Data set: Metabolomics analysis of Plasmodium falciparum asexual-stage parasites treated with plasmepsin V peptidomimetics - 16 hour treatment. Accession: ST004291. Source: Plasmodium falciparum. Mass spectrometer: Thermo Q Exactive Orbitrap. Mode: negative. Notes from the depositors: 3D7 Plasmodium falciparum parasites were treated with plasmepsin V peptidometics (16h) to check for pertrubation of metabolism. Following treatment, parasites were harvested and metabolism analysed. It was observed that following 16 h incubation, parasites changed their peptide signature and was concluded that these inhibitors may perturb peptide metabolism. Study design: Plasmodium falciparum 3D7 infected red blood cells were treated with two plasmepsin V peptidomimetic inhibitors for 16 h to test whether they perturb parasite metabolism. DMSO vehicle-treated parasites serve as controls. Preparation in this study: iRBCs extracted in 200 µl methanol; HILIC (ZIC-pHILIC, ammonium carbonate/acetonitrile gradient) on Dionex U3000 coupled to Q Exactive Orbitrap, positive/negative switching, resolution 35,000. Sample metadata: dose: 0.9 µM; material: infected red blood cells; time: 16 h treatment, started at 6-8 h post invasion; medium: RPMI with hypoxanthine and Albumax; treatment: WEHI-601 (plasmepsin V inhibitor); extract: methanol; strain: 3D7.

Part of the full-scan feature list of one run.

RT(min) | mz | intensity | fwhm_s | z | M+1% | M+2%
14.59 | 331.055 | 9.2e5 | 11 | 1 | 11 | 8
14.59 | 406.966 | 6.6e5 | 11 | 1 | 10 | 21
14.59 | 102.056 | 6.0e5 | 13 | 1 | 7 | -
14.59 | 598.382 | 3.2e5 | 12 | 1 | 35 | -
14.61 | 369.011 | 6.3e5 | 12 | 1 | 11 | -
14.61 | 283.958 | 5.8e5 | 16 | 1 | 7 | 13
14.62 | 321.914 | 1.0e6 | 18 | - | - | -
14.62 | 146.058 | 4.1e5 | 16 | - | - | -
14.64 | 739.499 | 5.7e5 | 235 | - | - | -
14.64 | 148.050 | 3.8e5 | 13 | - | - | -
14.67 | 330.071 | 2.8e5 | 11 | 1 | 14 | -
14.69 | 513.329 | 1.8e6 | 226 | - | - | -
14.70 | 740.501 | 3.0e5 | 218 | 1 | 34 | -
14.72 | 179.056 | 4.1e5 | 39 | 1 | 9 | -
14.73 | 325.125 | 1.4e6 | 12 | 1 | 13 | 3
14.78 | 127.051 | 9.6e5 | 15 | 1 | 6 | -
14.78 | 238.984 | 7.9e5 | 14 | 1 | 8 | -
14.80 | 145.062 | 2.5e7 | 16 | 1 | 6 | 1
14.81 | 183.018 | 3.2e6 | 14 | 1 | 6 | 7
14.81 | 282.974 | 6.8e5 | 14 | 1 | 8 | 15
14.81 | 329.087 | 4.2e5 | 12 | - | - | -
14.81 | 420.886 | 3.3e5 | 14 | 1 | 5 | 31
14.83 | 245.018 | 1.4e6 | 14 | 1 | 7 | 8
14.83 | 320.930 | 6.9e5 | 15 | 1 | 11 | 21
14.83 | 597.398 | 3.4e5 | 16 | - | - | -
14.84 | 95.986 | 6.1e5 | 9 | 1 | 2 | -
14.89 | 451.329 | 3.6e6 | 208 | 1 | 28 | -
14.94 | 132.030 | 9.3e6 | 14 | 1 | 4 | 1
14.94 | 171.007 | 9.9e5 | 13 | 1 | 5 | -
14.94 | 94.981 | 2.9e5 | 46 | - | - | -
14.96 | 169.986 | 1.7e6 | 13 | 1 | 5 | 8
14.96 | 225.953 | 5.6e5 | 12 | - | - | -
14.96 | 307.898 | 4.8e5 | 13 | 1 | 7 | 22
14.99 | 429.059 | 3.3e5 | 14 | - | - | -
15.15 | 131.046 | 5.7e6 | 15 | 1 | 4 | 1
15.15 | 169.002 | 1.1e6 | 15 | 1 | 5 | -
15.15 | 224.969 | 4.3e5 | 15 | - | - | -
15.15 | 306.914 | 3.7e5 | 15 | 1 | 9 | 23
15.15 | 268.958 | 3.2e5 | 15 | - | - | -
15.17 | 231.003 | 6.1e5 | 15 | 1 | 7 | 9
